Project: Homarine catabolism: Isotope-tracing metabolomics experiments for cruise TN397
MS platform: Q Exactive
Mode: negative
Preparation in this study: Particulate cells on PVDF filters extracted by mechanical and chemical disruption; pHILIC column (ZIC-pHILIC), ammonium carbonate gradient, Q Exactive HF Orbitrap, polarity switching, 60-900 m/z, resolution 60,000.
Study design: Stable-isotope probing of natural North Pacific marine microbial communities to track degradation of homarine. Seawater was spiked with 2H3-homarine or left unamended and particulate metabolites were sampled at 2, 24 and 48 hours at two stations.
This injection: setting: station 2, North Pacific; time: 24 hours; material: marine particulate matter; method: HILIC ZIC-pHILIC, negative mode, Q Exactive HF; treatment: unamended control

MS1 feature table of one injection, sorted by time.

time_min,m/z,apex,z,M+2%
13.03,229.084,8.4e4,-,-
13.03,176.046,7.8e4,-,-
13.03,97.003,7.0e4,-,-
13.03,141.066,6.6e4,-,-
13.03,139.062,6.1e4,-,-
13.03,119.048,5.9e4,-,-
13.03,109.051,5.8e4,-,-
13.03,170.047,5.7e4,-,-
13.03,151.070,4.9e4,-,-
13.03,126.066,4.0e4,-,-
13.05,117.091,4.7e4,-,-
13.07,93.045,9.4e4,-,-
13.07,180.077,5.9e4,-,-
13.07,165.041,5.9e4,-,-
13.07,181.072,5.5e4,-,-
13.07,194.905,4.5e4,-,-
13.07,156.041,4.2e4,-,-
13.08,95.060,1.2e5,-,-
13.08,192.077,4.9e4,-,-
13.10,110.035,5.0e5,-,-
13.10,146.071,2.5e5,-,-
13.10,202.073,2.0e5,-,-
13.10,108.039,1.9e5,-,-
13.10,415.146,1.1e5,-,-
13.10,196.062,8.1e4,-,-
13.10,112.050,6.5e4,-,-
13.10,190.062,5.8e4,-,-
13.10,149.082,5.8e4,-,-
13.10,118.004,5.4e4,-,-
13.10,82.048,3.8e4,-,-
13.11,160.051,2.5e5,-,-
13.11,173.046,1.9e5,-,-
13.11,160.062,1.7e5,-,-
13.11,183.067,1.2e5,-,-
13.11,87.019,1.0e5,-,-
13.11,158.072,9.7e4,-,-
13.11,228.089,8.9e4,-,-
13.11,135.019,7.9e4,-,-
13.11,85.003,7.1e4,-,-
13.11,207.088,5.3e4,-,-
13.11,203.057,4.7e4,-,-
13.11,94.963,4.2e4,-,-
13.13,177.078,3.5e5,-,-
13.13,116.024,3.3e5,-,-
13.13,96.056,3.1e5,-,-
13.13,89.013,3.1e5,-,-
13.13,119.024,2.6e5,-,-
13.13,84.019,2.3e5,-,-
13.13,187.062,2.1e5,-,-
13.13,135.067,1.7e5,-,-
13.13,166.061,1.6e5,-,-
13.13,117.020,1.5e5,-,-
13.13,158.046,1.4e5,-,-
13.13,200.094,1.3e5,-,-
13.13,179.057,1.3e5,-,-
13.13,142.040,1.2e5,-,-
13.13,117.045,1.2e5,-,-
13.13,203.093,1.1e5,-,-
13.13,213.089,1.0e5,-,-
13.13,204.089,1.0e5,-,-
13.13,191.093,1.0e5,-,-
13.13,188.094,8.7e4,-,-
13.13,227.105,8.1e4,-,-
13.13,66.017,8.0e4,-,-
13.13,243.100,7.4e4,-,-
13.13,200.057,7.3e4,-,-
13.13,135.038,7.0e4,-,-
13.13,108.044,6.7e4,-,-
13.13,185.046,6.7e4,-,-
13.13,123.067,6.6e4,-,-
13.13,199.062,5.6e4,-,-
13.13,160.070,5.5e4,-,-
13.13,152.082,5.4e4,-,-
13.13,182.047,5.3e4,-,-
13.13,242.105,5.1e4,-,-
13.13,187.073,5.0e4,-,-
13.13,223.074,4.8e4,-,-
13.13,190.081,4.7e4,-,-
13.13,226.073,4.7e4,-,-
13.14,116.034,7.6e4,-,-
13.16,61.004,7.8e4,-,-
13.16,230.105,6.9e4,-,-
13.17,61.003,9.8e4,-,-
13.17,172.976,7.4e4,-,-
13.17,61.006,5.2e4,-,-
13.19,94.029,2.0e5,-,-
13.19,157.011,6.1e4,-,-
13.19,99.008,4.0e4,-,-
13.20,151.062,1.3e5,-,-
13.20,149.054,7.0e4,-,-
13.20,199.073,6.7e4,-,-
13.20,123.030,6.7e4,-,-
13.20,176.065,5.2e4,-,-
13.20,131.060,5.1e4,-,-
13.20,226.887,4.2e4,-,-
13.22,172.070,6.2e4,-,-
13.22,205.159,5.2e4,-,-
13.22,192.972,3.8e4,-,-
13.23,257.939,6.3e4,-,-
13.23,61.043,5.6e4,-,-
13.23,346.056,5.1e4,-,-
13.25,117.091,4.1e4,-,-
13.26,80.916,3.5e5,-,-
13.26,78.918,3.1e5,-,-
13.26,61.036,1.1e5,-,-
13.26,214.081,9.0e4,-,-
13.26,213.074,8.3e4,-,-
13.26,333.060,6.9e4,-,-
13.26,207.088,4.2e4,-,-
13.26,156.942,4.0e4,-,-
13.28,103.039,5.5e4,-,-
13.30,89.023,2.7e5,-,-
13.30,91.021,2.3e5,-,-
13.30,140.965,1.1e5,-,-
13.30,61.037,9.4e4,-,-
13.30,166.022,6.4e4,-,-
13.30,93.000,5.5e4,-,-
13.31,68.024,6.4e4,-,-
13.33,113.023,6.8e4,-,-
13.33,164.065,4.7e4,-,-
13.33,99.055,4.4e4,-,-
13.34,123.038,3.8e4,-,-
13.36,165.019,5.0e5,-,-
13.36,141.030,5.4e4,-,-
13.36,237.089,5.1e4,-,-
13.36,99.008,4.6e4,-,-
13.36,191.975,4.6e4,-,-
13.36,83.032,4.4e4,-,-
13.36,149.035,4.4e4,-,-
13.36,232.084,4.3e4,-,-
13.36,140.011,4.1e4,-,-
13.37,322.045,6.4e4,-,-
13.37,119.043,4.3e4,-,-
13.39,210.059,1.0e5,-,-
13.39,115.006,7.9e4,-,-
13.39,80.011,4.6e4,-,-
13.40,185.046,4.2e4,-,-
13.43,103.003,4.0e5,-,-
13.45,112.050,5.1e4,-,-
13.45,156.942,4.4e4,-,-
13.46,172.051,5.1e4,-,-
13.48,115.003,1.6e5,-,-
13.49,123.067,5.5e4,-,-
13.49,93.000,4.9e4,-,-
13.49,215.009,3.9e4,-,-
13.53,124.040,4.5e4,-,-
13.54,205.159,4.8e4,-,-
13.54,114.055,4.3e4,-,-
13.56,75.993,2.6e5,-,-
13.56,82.048,4.8e4,-,-
13.56,80.011,4.6e4,-,-
13.56,137.054,4.4e4,-,-
13.56,103.039,3.9e4,-,-
13.57,213.089,9.3e4,-,-
13.57,151.070,5.4e4,-,-
13.57,217.073,4.2e4,-,-
13.60,259.023,7.2e4,-,-
13.60,112.003,4.7e4,-,-
13.62,61.115,2.4e5,-,-
13.65,152.046,2.2e5,-,-
13.65,213.073,8.4e4,-,-
13.65,243.100,7.2e4,-,-
13.65,66.017,6.7e4,-,-
13.65,123.030,6.4e4,-,-
13.65,118.004,6.2e4,-,-
13.65,83.043,5.5e4,-,-
13.65,160.070,4.8e4,-,-
13.65,215.094,4.3e4,-,-
13.68,199.062,4.7e4,-,-
13.68,203.057,4.1e4,-,-
13.70,123.067,4.6e4,-,-
13.70,141.066,4.4e4,-,-
13.70,149.082,4.1e4,-,-
13.73,215.010,5.0e4,-,-
13.73,143.070,3.9e4,-,-
13.74,129.030,9.5e4,-,-
13.74,109.051,6.8e4,-,-
13.74,185.046,6.4e4,-,-
13.74,137.054,6.3e4,-,-
13.74,132.029,4.9e4,-,-
13.74,103.029,4.0e4,-,-
13.76,237.089,5.3e4,-,-
13.76,256.946,4.2e4,-,-
13.76,145.013,3.8e4,-,-
13.77,148.961,2.1e5,-,-
13.77,232.084,6.7e4,-,-
13.77,135.038,4.3e4,-,-
13.80,151.070,4.8e4,-,-
13.80,178.073,4.6e4,-,-
13.83,107.037,1.5e5,-,-
13.83,174.078,1.3e5,-,-
13.83,213.089,1.0e5,-,-
13.83,137.071,5.9e4,-,-
13.83,241.084,5.0e4,-,-
13.83,122.024,4.9e4,-,-
13.85,241.012,1.0e5,-,-
13.85,138.019,8.7e4,-,-
13.85,123.067,6.7e4,-,-
13.85,158.055,5.7e4,-,-
13.87,121.040,3.5e5,-,-
